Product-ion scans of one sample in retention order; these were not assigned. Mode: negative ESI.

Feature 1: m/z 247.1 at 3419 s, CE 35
231.2 = 2 | 229.2 = 100

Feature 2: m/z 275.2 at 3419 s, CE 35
259.2 = 3 | 257.2 = 100 | 239.1 = 3 | 230.9 = 3 | 229.0 = 2 | 179.1 = 1

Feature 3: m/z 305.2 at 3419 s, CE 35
297.7 = 6 | 291.0 = 1 | 289.1 = 4 | 287.2 = 100 | 285.5 = 6 | 284.8 = 1 | 269.4 = 2 | 261.8 = 2 | 261.0 = 12 | 258.9 = 1 | 257.0 = 2 | 245.1 = 6 | 243.3 = 11 | 233.3 = 1 | 232.0 = 1 | 227.3 = 3 | 225.6 = 2 | 210.3 = 2 | 208.9 = 9 | 199.2 = 1 | 193.1 = 3 | 189.2 = 4 | 174.9 = 11 | 171.3 = 2 | 143.2 = 1 | 137.3 = 1 | 131.0 = 3 | 98.9 = 1

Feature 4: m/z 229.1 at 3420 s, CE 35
229.1 = 8 | 213.1 = 41 | 211.2 = 100 | 209.3 = 5 | 201.1 = 4 | 199.1 = 1 | 192.7 = 4 | 187.4 = 3 | 185.2 = 45 | 183.2 = 9 | 181.0 = 7 | 175.1 = 3 | 171.0 = 3 | 169.2 = 36 | 167.4 = 8 | 151.3 = 7 | 114.9 = 2 | 113.1 = 2 | 100.9 = 1 | 92.9 = 5 | 77.0 = 2

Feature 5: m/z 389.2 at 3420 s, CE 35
385.3 = 5 | 380.5 = 10 | 379.0 = 7 | 374.9 = 5 | 373.4 = 10 | 372.4 = 5 | 371.2 = 100 | 353.2 = 18 | 352.3 = 7 | 347.1 = 6 | 346.1 = 19 | 344.8 = 14 | 343.1 = 32 | 331.0 = 10 | 329.2 = 8 | 327.1 = 4 | 311.5 = 6 | 307.4 = 9 | 303.2 = 8 | 293.8 = 6 | 292.9 = 33 | 271.3 = 10 | 261.3 = 6 | 247.2 = 13 | 233.1 = 13 | 195.1 = 5 | 186.8 = 7 | 153.1 = 5

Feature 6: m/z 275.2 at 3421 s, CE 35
259.2 = 2 | 257.2 = 100 | 233.0 = 3 | 231.1 = 6 | 217.0 = 1 | 195.3 = 1 | 187.0 = 1 | 181.0 = 2 | 149.1 = 1

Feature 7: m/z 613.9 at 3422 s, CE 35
605.3 = 43 | 595.8 = 100 | 595.1 = 18 | 590.2 = 13 | 578.3 = 22 | 570.0 = 20 | 567.9 = 28 | 567.0 = 16 | 555.3 = 4 | 550.2 = 21 | 539.1 = 5 | 537.1 = 5 | 526.1 = 4 | 518.2 = 4 | 517.5 = 35 | 513.1 = 7 | 499.9 = 20 | 497.3 = 11 | 471.8 = 9 | 467.8 = 6 | 465.0 = 7 | 460.4 = 7 | 427.1 = 10 | 410.8 = 14 | 351.0 = 7 | 315.2 = 6 | 304.0 = 7 | 197.9 = 4

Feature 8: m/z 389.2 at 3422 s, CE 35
373.1 = 10 | 371.9 = 6 | 371.2 = 100 | 361.0 = 7 | 353.3 = 30 | 352.5 = 8 | 351.0 = 8 | 345.3 = 30 | 344.6 = 19 | 343.0 = 48 | 335.4 = 9 | 331.3 = 15 | 329.4 = 5 | 327.4 = 10 | 325.2 = 6 | 321.2 = 7 | 314.7 = 7 | 311.3 = 14 | 297.4 = 7 | 294.2 = 17 | 293.1 = 60 | 291.1 = 8 | 287.2 = 5 | 275.3 = 13 | 225.5 = 5 | 215.0 = 7 | 209.2 = 12 | 195.0 = 5

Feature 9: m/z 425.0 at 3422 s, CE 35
416.1 = 8 | 407.3 = 100 | 405.2 = 19 | 401.5 = 5 | 397.0 = 10 | 393.4 = 14 | 388.2 = 10 | 386.4 = 13 | 381.1 = 28 | 380.5 = 38 | 379.4 = 37 | 370.2 = 9 | 363.7 = 4 | 361.3 = 11 | 356.9 = 20 | 356.1 = 8 | 340.8 = 11 | 337.4 = 7 | 335.0 = 5 | 329.2 = 21 | 323.4 = 7 | 321.2 = 4 | 317.0 = 5 | 306.9 = 9 | 296.1 = 11 | 293.1 = 9 | 263.2 = 7 | 125.9 = 6

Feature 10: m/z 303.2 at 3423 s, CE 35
287.3 = 2 | 285.2 = 100 | 269.1 = 3 | 268.0 = 1 | 267.2 = 17 | 259.0 = 5 | 249.2 = 2 | 243.0 = 2 | 241.1 = 2 | 146.9 = 1

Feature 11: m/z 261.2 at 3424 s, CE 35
245.2 = 5 | 244.0 = 1 | 243.1 = 100 | 225.0 = 2 | 217.0 = 5 | 214.9 = 2

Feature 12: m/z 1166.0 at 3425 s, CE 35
1147.8 = 10 | 1137.9 = 5 | 1117.6 = 27 | 1079.9 = 5 | 1006.0 = 100 | 906.3 = 9

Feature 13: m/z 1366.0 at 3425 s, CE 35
1345.8 = 100 | 1305.0 = 19 | 1015.3 = 13

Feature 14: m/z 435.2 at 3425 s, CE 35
426.5 = 14 | 425.6 = 23 | 420.0 = 10 | 417.0 = 44 | 407.1 = 8 | 400.2 = 37 | 399.2 = 14 | 391.8 = 11 | 390.9 = 31 | 390.0 = 10 | 389.2 = 100 | 378.9 = 8 | 372.9 = 8 | 371.2 = 14 | 359.2 = 12 | 351.1 = 9 | 347.2 = 14 | 339.1 = 15 | 338.2 = 9 | 321.0 = 15 | 319.0 = 8 | 317.0 = 13 | 304.9 = 8 | 303.5 = 18 | 299.5 = 12 | 249.3 = 30 | 241.3 = 23 | 231.3 = 8

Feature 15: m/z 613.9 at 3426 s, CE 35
604.8 = 15 | 598.3 = 52 | 595.9 = 73 | 595.2 = 94 | 594.5 = 43 | 590.1 = 66 | 578.3 = 44 | 575.9 = 18 | 570.2 = 18 | 568.8 = 21 | 568.2 = 84 | 567.3 = 80 | 566.4 = 43 | 550.3 = 21 | 548.3 = 15 | 540.8 = 100 | 538.4 = 20 | 533.1 = 23 | 531.1 = 25 | 517.4 = 45 | 499.1 = 34 | 492.1 = 31 | 465.1 = 20 | 440.6 = 22 | 430.4 = 47 | 405.2 = 24 | 387.2 = 57 | 325.3 = 16

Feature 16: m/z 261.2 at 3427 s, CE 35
245.2 = 2 | 243.3 = 100 | 227.1 = 1 | 225.1 = 2 | 217.0 = 3 | 215.0 = 2

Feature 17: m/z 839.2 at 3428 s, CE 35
821.7 = 42 | 820.9 = 63 | 820.1 = 100 | 808.7 = 73 | 804.1 = 28 | 800.7 = 21 | 793.3 = 29 | 776.7 = 32 | 750.2 = 35 | 691.3 = 77 | 676.8 = 10 | 447.0 = 15

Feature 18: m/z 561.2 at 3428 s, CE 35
554.8 = 20 | 551.3 = 32 | 544.2 = 18 | 543.5 = 43 | 542.4 = 28 | 538.6 = 5 | 525.5 = 5 | 522.4 = 14 | 518.5 = 5 | 517.1 = 17 | 516.0 = 39 | 514.9 = 100 | 499.1 = 12 | 498.2 = 7 | 496.9 = 34 | 493.9 = 16 | 493.1 = 8 | 486.8 = 5 | 476.1 = 31 | 465.1 = 59 | 463.3 = 7 | 454.9 = 26 | 441.3 = 5 | 414.9 = 11 | 365.2 = 12 | 348.3 = 5 | 214.9 = 10 | 188.7 = 10

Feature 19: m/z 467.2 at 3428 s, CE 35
458.0 = 23 | 449.8 = 17 | 449.2 = 34 | 447.4 = 14 | 440.3 = 11 | 438.8 = 14 | 431.0 = 100 | 429.4 = 34 | 423.1 = 9 | 420.1 = 23 | 408.9 = 11 | 405.0 = 12 | 403.2 = 27 | 396.9 = 10 | 391.5 = 74 | 388.1 = 27 | 382.2 = 14 | 379.3 = 18 | 377.9 = 9 | 372.2 = 19 | 371.2 = 37 | 357.1 = 8 | 323.0 = 37 | 314.4 = 9 | 295.1 = 14 | 282.1 = 9 | 265.2 = 10 | 251.4 = 9

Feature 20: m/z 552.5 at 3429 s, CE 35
542.9 = 16 | 535.5 = 30 | 534.8 = 90 | 534.2 = 62 | 532.6 = 27 | 525.4 = 43 | 516.1 = 47 | 514.1 = 68 | 509.2 = 43 | 508.2 = 37 | 507.3 = 100 | 506.6 = 23 | 506.0 = 69 | 497.9 = 22 | 485.1 = 13 | 478.1 = 14 | 462.2 = 17 | 457.6 = 21 | 456.2 = 49 | 410.2 = 15 | 346.2 = 37 | 327.1 = 11 | 293.0 = 10 | 290.1 = 18 | 259.1 = 10 | 246.0 = 11 | 221.8 = 64 | 203.9 = 18

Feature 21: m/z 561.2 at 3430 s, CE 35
552.2 = 42 | 543.9 = 26 | 543.0 = 100 | 541.4 = 18 | 538.1 = 29 | 525.1 = 26 | 523.2 = 71 | 517.2 = 11 | 515.9 = 7 | 515.1 = 90 | 512.1 = 58 | 503.3 = 20 | 499.0 = 29 | 498.0 = 17 | 492.9 = 10 | 475.1 = 14 | 467.2 = 25 | 465.5 = 8 | 447.3 = 6 | 418.9 = 9 | 417.1 = 15 | 407.4 = 14 | 398.3 = 8 | 392.2 = 16 | 389.2 = 22 | 342.9 = 10 | 305.2 = 22 | 287.0 = 8

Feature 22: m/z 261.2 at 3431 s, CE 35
245.1 = 2 | 243.9 = 2 | 243.1 = 100 | 233.0 = 1 | 219.2 = 1 | 217.0 = 2 | 215.0 = 3 | 199.2 = 1 | 181.2 = 2 | 93.1 = 1

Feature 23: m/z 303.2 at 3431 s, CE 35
285.2 = 100 | 269.3 = 2 | 267.2 = 15 | 259.2 = 2 | 257.1 = 1 | 244.9 = 1 | 241.2 = 3 | 223.2 = 1

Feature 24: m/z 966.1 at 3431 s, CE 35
959.2 = 8 | 949.0 = 4 | 947.9 = 5 | 942.5 = 3 | 920.1 = 4 | 897.4 = 27 | 883.8 = 24 | 869.8 = 11 | 849.5 = 13 | 821.6 = 19 | 806.1 = 100 | 747.4 = 3

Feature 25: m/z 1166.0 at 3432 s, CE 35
1147.5 = 2 | 1059.6 = 8 | 1006.6 = 3 | 1005.9 = 100 | 806.0 = 5

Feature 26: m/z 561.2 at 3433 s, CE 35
561.4 = 16 | 552.9 = 8 | 552.1 = 14 | 551.4 = 15 | 544.5 = 16 | 543.7 = 100 | 542.6 = 73 | 535.0 = 6 | 533.8 = 15 | 517.4 = 17 | 515.6 = 9 | 515.0 = 97 | 499.9 = 68 | 498.5 = 5 | 496.6 = 12 | 493.4 = 36 | 489.0 = 12 | 474.2 = 63 | 473.3 = 7 | 469.7 = 19 | 465.3 = 30 | 459.3 = 22 | 432.9 = 7 | 408.1 = 38 | 404.2 = 11 | 307.0 = 8 | 261.3 = 12 | 203.9 = 12

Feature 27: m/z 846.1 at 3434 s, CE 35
838.8 = 10 | 836.9 = 100 | 810.2 = 42 | 803.7 = 33 | 800.4 = 76 | 795.2 = 15 | 767.9 = 14 | 714.8 = 10 | 686.4 = 14 | 641.7 = 5

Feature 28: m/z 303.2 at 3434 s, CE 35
285.2 = 100 | 269.2 = 2 | 267.1 = 15 | 259.1 = 2 | 245.3 = 2 | 243.1 = 1 | 241.2 = 2

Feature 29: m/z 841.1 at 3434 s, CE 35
833.6 = 100 | 823.5 = 14 | 822.8 = 44 | 804.7 = 22 | 799.3 = 60 | 796.1 = 43 | 752.7 = 16 | 751.1 = 51 | 470.2 = 12 | 415.2 = 22 | 408.4 = 22

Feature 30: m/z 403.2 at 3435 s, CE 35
385.8 = 8 | 385.1 = 100 | 374.9 = 18 | 367.2 = 59 | 360.9 = 6 | 359.1 = 35 | 358.2 = 8 | 357.1 = 67 | 346.1 = 6 | 343.2 = 17 | 340.3 = 5 | 339.4 = 17 | 335.2 = 15 | 325.4 = 10 | 323.2 = 8 | 319.0 = 39 | 315.2 = 13 | 308.2 = 13 | 307.0 = 14 | 303.5 = 12 | 289.0 = 6 | 275.2 = 7 | 272.8 = 8 | 259.3 = 8 | 231.1 = 6 | 229.2 = 5 | 217.3 = 11 | 172.9 = 28

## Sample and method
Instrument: LTQ-FT (Thermo Fisher Scientific)
Run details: a blank or control run
Data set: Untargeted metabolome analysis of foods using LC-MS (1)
